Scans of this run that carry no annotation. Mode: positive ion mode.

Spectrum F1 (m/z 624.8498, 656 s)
m/z, Abund
158.963, 9
216.922, 23
218.917, 8
226.950, 35
268.287, 7
393.963, 6
393.992, 7
413.967, 9
475.997, 7
477.984, 6
539.976, 10
540.017, 12
622.024, 100
623.033, 18

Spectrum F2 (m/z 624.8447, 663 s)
m/z, Abund
158.961, 25
216.922, 15
218.919, 9
226.950, 40
286.961, 8
286.997, 10
354.937, 7
393.966, 9
455.997, 8
477.983, 14
539.969, 7
540.008, 12
622.028, 100
623.037, 18

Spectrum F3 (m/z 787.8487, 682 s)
m/z, Abund
135.005, 6
158.968, 12
162.965, 6
176.049, 5
226.950, 100
243.940, 17
311.002, 15
311.989, 6
312.979, 7
430.905, 5
447.866, 6
529.478, 6
582.554, 5
721.070, 6

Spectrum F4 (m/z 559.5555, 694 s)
m/z, Abund
158.963, 6
200.951, 4
222.979, 5
226.942, 9
310.983, 3
354.956, 4
556.493, 4
559.556, 100

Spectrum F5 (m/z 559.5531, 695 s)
m/z, Abund
141.080, 2
158.962, 11
162.054, 3
204.914, 3
216.906, 3
217.076, 3
218.892, 3
221.033, 2
226.923, 2
226.960, 4
556.517, 2
559.556, 100

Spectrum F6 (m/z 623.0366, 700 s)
m/z, Abund
158.953, 16
200.953, 21
204.975, 26
226.947, 48
268.305, 28
283.291, 17
352.902, 28
422.972, 28
477.963, 17
539.992, 18
555.520, 87
556.502, 24
561.567, 16
623.041, 100

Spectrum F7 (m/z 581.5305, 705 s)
m/z, Abund
107.967, 16
158.960, 24
175.039, 9
176.061, 14
200.949, 6
226.927, 14
226.955, 13
240.968, 8
243.909, 7
254.245, 7
268.295, 16
269.295, 8
579.583, 7
581.532, 100

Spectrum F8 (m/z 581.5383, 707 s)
m/z, Abund
125.974, 6
134.009, 5
158.965, 35
172.033, 8
175.006, 8
176.066, 17
226.952, 30
238.906, 11
243.945, 6
268.300, 18
311.308, 6
354.839, 5
579.592, 10
581.539, 100

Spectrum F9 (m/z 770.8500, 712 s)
m/z, Abund
158.960, 14
159.967, 2
226.949, 100
227.957, 6
294.938, 10
298.022, 2
362.876, 2
362.923, 12
403.275, 1
430.911, 10
432.953, 1
498.905, 1
566.863, 1

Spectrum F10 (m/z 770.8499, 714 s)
m/z, Abund
158.962, 18
159.965, 2
160.963, 1
226.951, 100
227.955, 5
228.946, 1
294.935, 8
362.859, 1
362.921, 12
363.934, 1
430.844, 1
430.908, 8
494.990, 1
498.906, 2

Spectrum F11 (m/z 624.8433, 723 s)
m/z, Abund
158.962, 13
200.948, 11
216.929, 8
218.918, 11
226.949, 38
289.939, 6
393.973, 9
475.994, 11
540.005, 12
555.511, 6
558.020, 8
622.023, 100
622.999, 15
623.039, 18

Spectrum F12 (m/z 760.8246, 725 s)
m/z, Abund
107.966, 7
135.000, 9
158.964, 38
200.953, 22
209.118, 6
216.923, 38
218.917, 24
226.952, 100
294.938, 17
352.898, 8
354.895, 7
362.936, 7
437.189, 12
472.818, 7

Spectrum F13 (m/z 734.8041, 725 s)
m/z, Abund
135.001, 8
158.961, 35
200.951, 12
218.922, 4
226.952, 100
261.113, 3
270.967, 5
294.934, 12
354.892, 4
362.920, 6
363.248, 3
430.916, 11
601.568, 6
603.515, 4

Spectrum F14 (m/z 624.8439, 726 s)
m/z, Abund
158.964, 22
200.952, 28
216.924, 46
218.919, 11
226.952, 44
268.301, 9
455.989, 7
475.966, 8
477.967, 15
539.994, 16
558.007, 7
622.034, 100
623.009, 12
623.044, 9

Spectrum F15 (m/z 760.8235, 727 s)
m/z, Abund
158.963, 27
200.955, 20
216.921, 44
218.919, 21
226.952, 100
246.021, 5
284.910, 9
294.943, 8
336.922, 7
352.893, 9
354.869, 5
354.902, 6
362.924, 6
422.884, 9

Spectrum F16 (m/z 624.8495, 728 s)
m/z, Abund
158.965, 27
200.951, 22
216.923, 24
217.916, 6
218.919, 12
226.952, 36
268.290, 6
477.980, 7
540.006, 24
558.017, 8
562.573, 7
621.863, 7
622.027, 100
623.027, 25

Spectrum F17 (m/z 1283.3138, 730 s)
m/z, Abund
226.950, 57
227.946, 7
336.927, 10
362.929, 8
430.921, 8
498.904, 6
556.839, 8
566.902, 7
608.888, 6
744.846, 6
1281.054, 7
1281.129, 6
1281.318, 93
1283.316, 100

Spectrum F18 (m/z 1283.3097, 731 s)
m/z, Abund
158.962, 24
200.948, 6
226.952, 100
294.928, 9
336.936, 7
362.914, 14
430.903, 11
498.882, 6
598.850, 6
608.879, 12
1281.142, 9
1281.302, 39
1281.348, 38
1283.314, 99

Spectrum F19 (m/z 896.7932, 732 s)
m/z, Abund
158.963, 36
200.949, 8
216.937, 13
226.950, 100
336.927, 11
352.899, 17
362.920, 13
404.919, 8
420.835, 9
420.870, 13
422.878, 12
430.917, 20
472.891, 9
488.871, 10

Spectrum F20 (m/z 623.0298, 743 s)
m/z, Abund
290.935, 9
329.956, 8
331.966, 11
351.958, 10
393.972, 27
413.985, 18
415.969, 16
455.985, 26
475.992, 25
477.993, 38
540.010, 100
541.003, 9
558.006, 20
623.032, 80

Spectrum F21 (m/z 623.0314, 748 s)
m/z, Abund
331.953, 12
333.945, 8
351.963, 11
393.972, 19
413.975, 12
415.970, 18
455.989, 23
457.983, 10
475.990, 20
477.988, 41
540.005, 100
541.010, 17
558.020, 37
623.029, 96

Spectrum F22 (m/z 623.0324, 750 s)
m/z, Abund
289.944, 9
290.927, 6
331.955, 12
353.959, 7
393.966, 21
413.976, 13
415.969, 12
455.986, 20
475.990, 25
477.987, 42
540.006, 100
541.007, 12
558.019, 34
623.033, 95

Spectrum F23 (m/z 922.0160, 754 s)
m/z, Abund
286.874, 5
297.219, 6
301.143, 28
302.143, 7
596.644, 4
622.024, 4
631.133, 5
633.525, 5
724.876, 5
789.992, 5
903.668, 4
922.019, 100

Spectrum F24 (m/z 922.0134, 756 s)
m/z, Abund
248.893, 4
278.901, 4
301.107, 6
301.146, 21
303.120, 5
362.933, 4
488.667, 4
565.981, 4
621.987, 5
622.035, 7
695.321, 4
736.129, 5
749.235, 5
922.016, 100

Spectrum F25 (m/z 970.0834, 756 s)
m/z, Abund
292.867, 4
349.059, 100
350.054, 27
351.058, 7
367.081, 5
622.023, 10
643.875, 5
644.013, 37
644.987, 4
645.020, 10
697.975, 5
845.520, 5
879.191, 5
956.011, 6

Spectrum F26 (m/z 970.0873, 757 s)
m/z, Abund
194.929, 6
296.901, 7
349.057, 100
350.067, 23
436.958, 6
552.148, 7
621.995, 7
622.039, 13
644.010, 42
644.917, 6
644.990, 14
712.504, 5
870.416, 6
929.716, 6

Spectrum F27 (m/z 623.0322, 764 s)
m/z, Abund
289.941, 6
331.952, 12
351.958, 11
393.969, 27
413.974, 17
415.967, 15
455.987, 20
457.988, 7
475.991, 19
477.987, 36
540.005, 100
541.006, 11
558.017, 33
623.034, 85

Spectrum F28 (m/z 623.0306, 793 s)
m/z, Abund
289.943, 8
331.954, 10
351.961, 10
393.971, 24
413.976, 17
415.972, 17
455.987, 24
457.983, 8
475.992, 22
477.988, 41
540.005, 100
541.006, 11
558.016, 32
623.033, 91

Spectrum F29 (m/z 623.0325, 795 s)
m/z, Abund
289.944, 6
290.925, 6
331.954, 11
351.961, 8
393.968, 20
413.975, 13
415.971, 14
455.987, 18
475.993, 23
477.990, 40
540.007, 100
541.007, 12
558.015, 31
623.032, 76

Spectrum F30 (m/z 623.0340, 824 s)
m/z, Abund
289.938, 8
331.951, 15
351.959, 8
393.969, 27
413.973, 16
415.972, 16
455.989, 22
457.981, 7
475.992, 24
477.988, 45
540.006, 100
541.000, 12
558.017, 37
623.032, 97

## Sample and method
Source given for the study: animalia
MS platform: maXis
Preparation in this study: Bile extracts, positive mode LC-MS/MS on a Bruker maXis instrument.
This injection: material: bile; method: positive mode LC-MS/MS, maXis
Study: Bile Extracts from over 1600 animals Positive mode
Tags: Bile Acids, Animals, Bile Salts
